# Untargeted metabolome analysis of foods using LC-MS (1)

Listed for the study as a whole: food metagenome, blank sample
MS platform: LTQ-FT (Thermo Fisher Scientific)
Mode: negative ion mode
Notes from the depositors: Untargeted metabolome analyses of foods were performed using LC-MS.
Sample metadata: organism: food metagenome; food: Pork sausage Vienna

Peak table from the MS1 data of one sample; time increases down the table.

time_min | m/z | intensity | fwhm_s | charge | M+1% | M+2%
12.04 | 639.224 | 7.7e5 | 15 | 1 | 20 | 32
12.04 | 508.155 | 3.2e5 | 14 | 1 | 14 | 30
12.04 | 1243.482 | 1.5e5 | 8 | 1 | 60 | 30
12.04 | 832.293 | 1.0e5 | 10 | 1 | 24 | -
12.04 | 670.208 | 5.8e4 | 28 | - | - | -
12.08 | 1032.432 | 5.3e5 | 13 | 1 | 40 | 33
12.08 | 770.293 | 4.9e5 | 16 | 1 | 26 | 26
12.08 | 901.363 | 2.3e5 | 13 | 1 | 35 | 29
12.08 | 1163.504 | 1.5e5 | 13 | 1 | 36 | 38
12.08 | 1094.433 | 6.8e4 | 13 | - | - | -
12.08 | 963.364 | 5.2e4 | 11 | - | - | -
12.12 | 1294.574 | 2.1e5 | 11 | 1 | 64 | 44
12.12 | 1425.644 | 1.6e5 | 9 | 1 | 50 | 46
12.12 | 988.432 | 5.6e4 | 11 | - | - | -
12.12 | 428.178 | 5.0e4 | 13 | - | - | -
12.12 | 464.154 | 4.9e4 | 13 | - | - | -
12.12 | 1145.527 | 3.9e4 | 9 | - | - | -
12.12 | 466.151 | 3.6e4 | 13 | - | - | -
12.16 | 690.316 | 1.0e6 | 11 | 1 | 18 | 28
12.16 | 821.385 | 4.6e5 | 13 | 1 | 25 | 33
12.16 | 1083.525 | 3.8e5 | 11 | 1 | 39 | 30
12.16 | 559.247 | 3.4e5 | 13 | 1 | 16 | 30
12.16 | 1214.595 | 1.8e5 | 9 | 1 | 46 | 39
12.16 | 297.108 | 1.7e5 | 13 | 1 | 9 | 33
12.16 | 595.224 | 1.4e5 | 13 | 1 | 14 | 57
12.16 | 1345.666 | 1.0e5 | 9 | 1 | 65 | 59
12.16 | 952.455 | 9.0e4 | 11 | - | - | -
12.16 | 879.344 | 8.0e4 | 12 | - | - | -
12.16 | 883.385 | 5.7e4 | 13 | - | - | -
12.16 | 990.428 | 5.1e4 | 9 | - | - | -
12.16 | 752.316 | 4.8e4 | 13 | - | - | -
12.16 | 657.224 | 3.9e4 | 14 | - | - | -
12.16 | 333.085 | 3.7e4 | 14 | - | - | -
12.16 | 631.186 | 3.4e4 | 20 | - | - | -
12.20 | 289.070 | 1.2e5 | 16 | - | - | -
12.20 | 617.206 | 7.0e4 | 12 | - | - | -
12.20 | 551.208 | 6.5e4 | 14 | 1 | 20 | 33
12.20 | 621.247 | 5.9e4 | 14 | - | - | -
12.20 | 1069.536 | 5.1e4 | 6 | - | - | -
12.20 | 881.341 | 4.4e4 | 14 | 1 | 47 | -
12.20 | 682.278 | 4.0e4 | 12 | - | - | -
12.20 | 895.318 | 3.9e4 | 14 | - | - | -
12.20 | 788.293 | 3.9e4 | 14 | - | - | -
12.23 | 807.395 | 5.6e4 | 8 | - | - | -
12.23 | 1018.443 | 5.0e4 | 9 | 1 | 39 | -
12.23 | 619.203 | 4.9e4 | 12 | - | - | -
12.23 | 959.321 | 4.5e4 | 18 | 1 | 26 | -
12.23 | 676.326 | 4.4e4 | 9 | - | - | -
12.23 | 828.251 | 3.7e4 | 20 | - | - | -
12.26 | 699.179 | 4.4e4 | 12 | - | - | -
12.26 | 625.234 | 4.3e4 | 9 | - | - | -
12.26 | 756.303 | 4.2e4 | 12 | - | - | -
12.34 | 608.195 | 7.9e4 | 10 | 1 | 20 | -
12.34 | 819.241 | 4.1e4 | 12 | 1 | 27 | -
12.34 | 950.311 | 3.5e4 | 8 | - | - | -
12.36 | 688.171 | 5.1e5 | 13 | 1 | 20 | 5
12.36 | 600.156 | 6.8e4 | 10 | 1 | 19 | -
12.36 | 955.258 | 3.8e4 | 8 | - | - | -
12.39 | 346.056 | 6.0e5 | 13 | 1 | 9 | -
12.39 | 693.118 | 2.0e5 | 9 | 1 | 18 | -
12.39 | 850.225 | 1.0e5 | 11 | 1 | 32 | -
12.39 | 444.033 | 6.7e4 | 11 | - | - | -
12.39 | 746.130 | 6.1e4 | 13 | 1 | 20 | 28
12.39 | 786.148 | 3.8e4 | 11 | - | - | -
12.39 | 670.092 | 3.8e4 | 11 | - | - | -
12.39 | 715.101 | 3.4e4 | 11 | - | - | -
12.42 | 684.140 | 1.0e5 | 13 | 1 | 22 | -
12.42 | 404.015 | 5.4e4 | 13 | - | - | -
12.42 | 323.029 | 4.0e4 | 18 | - | - | -
12.42 | 881.255 | 3.5e4 | 30 | 1 | 52 | -
12.46 | 706.122 | 3.8e4 | 12 | 1 | 16 | -
12.49 | 601.139 | 6.8e4 | 30 | 1 | 23 | -
12.49 | 435.044 | 3.8e4 | 28 | - | - | -
12.49 | 497.045 | 3.5e4 | 22 | - | - | -
12.56 | 337.077 | 1.3e6 | 18 | 1 | 10 | -
12.56 | 675.163 | 5.9e4 | 17 | 1 | 27 | -
12.56 | 679.194 | 5.0e4 | 20 | 1 | 34 | -
12.60 | 395.036 | 6.3e4 | 14 | - | - | -
12.60 | 841.247 | 5.7e4 | 17 | 1 | 40 | -
12.60 | 697.144 | 4.5e4 | 14 | 1 | 32 | -
12.60 | 457.036 | 4.4e4 | 14 | 1 | 17 | -
12.60 | 597.097 | 4.0e4 | 22 | - | - | -
12.64 | 701.191 | 9.6e4 | 31 | - | - | -
12.67 | 362.051 | 9.6e4 | 9 | 1 | 9 | -
12.73 | 685.125 | 2.1e5 | 10 | 1 | 20 | 5
12.73 | 710.097 | 1.0e5 | 8 | 1 | 23 | -
12.73 | 707.107 | 6.3e4 | 9 | - | - | -
12.73 | 809.115 | 3.9e4 | 6 | - | - | -
12.75 | 1033.173 | 5.2e4 | 12 | 1 | 39 | -
12.75 | 694.103 | 4.2e4 | 12 | - | - | -
12.75 | 1058.147 | 3.7e4 | 10 | - | - | -
12.78 | 1059.187 | 1.1e5 | 19 | - | - | -
12.78 | 848.139 | 6.2e4 | 17 | - | - | -
12.78 | 623.136 | 4.1e4 | 10 | - | - | -
12.78 | 787.133 | 4.0e4 | 21 | 1 | 34 | -
12.81 | 689.156 | 6.8e5 | 19 | 1 | 23 | 6
12.81 | 1037.205 | 2.3e5 | 16 | 1 | 34 | 12
12.81 | 445.017 | 2.2e5 | 19 | 1 | 11 | -
12.81 | 793.064 | 2.2e5 | 14 | 1 | 24 | 7
12.81 | 826.156 | 2.0e5 | 14 | 1 | 23 | 6
12.81 | 1174.206 | 1.4e5 | 12 | 1 | 38 | 13
12.81 | 1196.188 | 5.6e4 | 14 | - | - | -
12.81 | 1413.167 | 5.4e4 | 9 | 1 | 32 | -
12.81 | 1221.240 | 4.8e4 | 16 | 1 | 47 | -
12.81 | 1122.374 | 4.0e4 | 21 | - | - | -
12.83 | 695.086 | 8.8e6 | 12 | 1 | 18 | 3
12.83 | 347.040 | 3.8e6 | 16 | - | - | -
12.83 | 1043.134 | 2.8e6 | 10 | 1 | 33 | 8
12.83 | 1065.116 | 1.0e6 | 12 | 1 | 32 | 9
12.83 | 851.209 | 2.5e5 | 19 | 1 | 33 | 9
12.83 | 1391.185 | 1.3e5 | 10 | 1 | 46 | -
12.83 | 1081.090 | 1.3e5 | 12 | 1 | 36 | 14
12.83 | 571.093 | 1.2e5 | 18 | 1 | 17 | -
12.83 | 869.111 | 1.1e5 | 7 | 2 | 57 | -
12.83 | 1163.096 | 8.9e4 | 14 | 1 | 32 | -
12.83 | 1217.161 | 7.9e4 | 7 | 2 | 75 | -
12.83 | 1054.127 | 7.5e4 | 10 | 2 | 75 | -
12.83 | 1141.112 | 6.6e4 | 10 | 1 | 32 | -
12.83 | 696.075 | 4.7e4 | 10 | - | - | -
12.83 | 348.037 | 4.5e4 | 14 | - | - | -
12.87 | 717.068 | 7.3e5 | 16 | 1 | 21 | 5
12.87 | 1087.097 | 1.8e5 | 16 | 1 | 37 | 13
12.87 | 1199.258 | 1.2e5 | 14 | 1 | 45 | 15
12.87 | 880.102 | 9.5e4 | 10 | 2 | 58 | -
12.87 | 453.067 | 8.3e4 | 12 | 1 | 18 | -
12.87 | 1103.072 | 6.9e4 | 16 | 1 | 33 | -
12.87 | 527.104 | 6.6e4 | 19 | 1 | 27 | -
12.87 | 1043.638 | 6.0e4 | 9 | - | - | -
12.87 | 349.044 | 5.0e4 | 14 | - | - | -
12.87 | 1127.654 | 4.3e4 | 21 | - | - | -
12.87 | 1228.152 | 4.1e4 | 7 | 2 | 81 | -
12.87 | 1065.076 | 3.6e4 | 12 | - | - | -
12.90 | 815.046 | 1.2e5 | 19 | - | - | -
12.90 | 733.042 | 9.8e4 | 16 | 1 | 19 | -
12.90 | 1060.191 | 4.2e4 | 19 | 1 | 36 | -
12.90 | 475.049 | 4.1e4 | 18 | - | - | -
12.90 | 393.046 | 4.0e4 | 16 | - | - | -
12.90 | 986.185 | 4.0e4 | 13 | - | - | -
12.93 | 638.136 | 2.3e5 | 13 | 1 | 20 | -
12.93 | 959.193 | 1.3e5 | 11 | 1 | 39 | -
12.93 | 1013.263 | 1.1e5 | 21 | 1 | 35 | 13
12.93 | 775.028 | 5.1e4 | 21 | - | - | -
12.95 | 611.145 | 3.6e5 | 11 | 1 | 21 | 3
12.95 | 369.022 | 6.0e4 | 27 | 1 | 18 | -
12.95 | 981.176 | 4.8e4 | 9 | 1 | 32 | -
12.95 | 711.138 | 4.5e4 | 27 | - | - | -
12.95 | 837.028 | 4.0e4 | 11 | - | - | -
12.95 | 290.088 | 3.5e4 | 15 | - | - | -
12.99 | 404.999 | 7.6e4 | 27 | - | - | -
12.99 | 633.127 | 5.3e4 | 11 | 1 | 20 | -
12.99 | 466.999 | 4.7e4 | 19 | - | - | -
13.02 | 747.115 | 3.6e4 | 15 | - | - | -
13.12 | 539.138 | 1.7e5 | 25 | 1 | 19 | 31
13.12 | 379.083 | 3.9e4 | 24 | 1 | 17 | -
13.16 | 701.191 | 1.3e5 | 23 | 1 | 26 | 27
13.16 | 597.097 | 3.4e4 | 21 | 1 | 16 | 57
13.30 | 634.070 | 5.4e4 | 9 | - | - | -
13.34 | 679.194 | 8.7e4 | 8 | - | - | -
13.34 | 841.246 | 6.6e4 | 6 | - | - | -
13.37 | 767.211 | 1.5e5 | 5 | - | - | -
13.37 | 175.024 | 8.1e4 | 7 | - | - | -
13.40 | 605.158 | 6.0e5 | 7 | 1 | 22 | -
13.40 | 563.148 | 3.0e5 | 5 | 1 | 17 | -
13.40 | 306.077 | 2.0e5 | 7 | 1 | 10 | -
13.40 | 873.239 | 1.0e5 | 5 | 1 | 34 | -
13.40 | 1004.291 | 8.2e4 | 9 | - | - | -
13.40 | 591.179 | 7.8e4 | 11 | 1 | 23 | -
13.40 | 895.237 | 7.4e4 | 9 | 1 | 31 | 34
13.40 | 962.256 | 6.8e4 | 11 | - | - | -
13.40 | 831.228 | 6.7e4 | 7 | - | - | -
13.40 | 725.200 | 6.4e4 | 7 | - | - | -
13.40 | 967.432 | 5.5e4 | 11 | - | - | -
13.40 | 475.132 | 5.4e4 | 11 | 1 | 29 | -
13.40 | 651.164 | 4.6e4 | 5 | - | - | -
13.40 | 527.103 | 4.1e4 | 17 | - | - | -
13.40 | 993.282 | 3.9e4 | 5 | - | - | -
13.40 | 646.221 | 3.7e4 | 7 | 1 | 58 | -
13.43 | 697.206 | 5.6e5 | 7 | 1 | 23 | 7
13.43 | 965.288 | 3.3e5 | 5 | 1 | 33 | -
13.43 | 429.126 | 2.8e5 | 11 | 1 | 16 | -
13.43 | 859.260 | 2.4e5 | 7 | 1 | 33 | -
13.43 | 535.154 | 1.8e5 | 7 | 1 | 23 | -
13.43 | 1127.342 | 1.7e5 | 7 | - | - | -
13.43 | 803.234 | 1.4e5 | 5 | - | - | -
13.43 | 733.183 | 1.2e5 | 9 | 1 | 22 | 24
13.43 | 765.198 | 1.1e5 | 7 | 1 | 23 | -
13.43 | 871.225 | 1.0e5 | 5 | - | - | -
13.43 | 711.186 | 8.6e4 | 7 | 1 | 18 | -
13.43 | 1033.279 | 7.7e4 | 7 | - | - | -
13.43 | 964.837 | 7.2e4 | 11 | - | - | -
13.43 | 843.228 | 7.0e4 | 7 | 1 | 33 | -
13.43 | 843.105 | 6.7e4 | 11 | - | - | -
13.43 | 1001.266 | 6.6e4 | 5 | - | - | -
13.43 | 562.956 | 6.4e4 | 11 | - | - | -
13.43 | 614.745 | 6.2e4 | 11 | - | - | -
13.43 | 335.065 | 6.1e4 | 13 | - | - | -
13.43 | 517.720 | 5.8e4 | 11 | - | - | -
13.43 | 519.215 | 5.8e4 | 11 | 1 | 27 | -
13.43 | 390.098 | 5.8e4 | 9 | - | - | -
13.43 | 750.212 | 5.7e4 | 13 | - | - | -
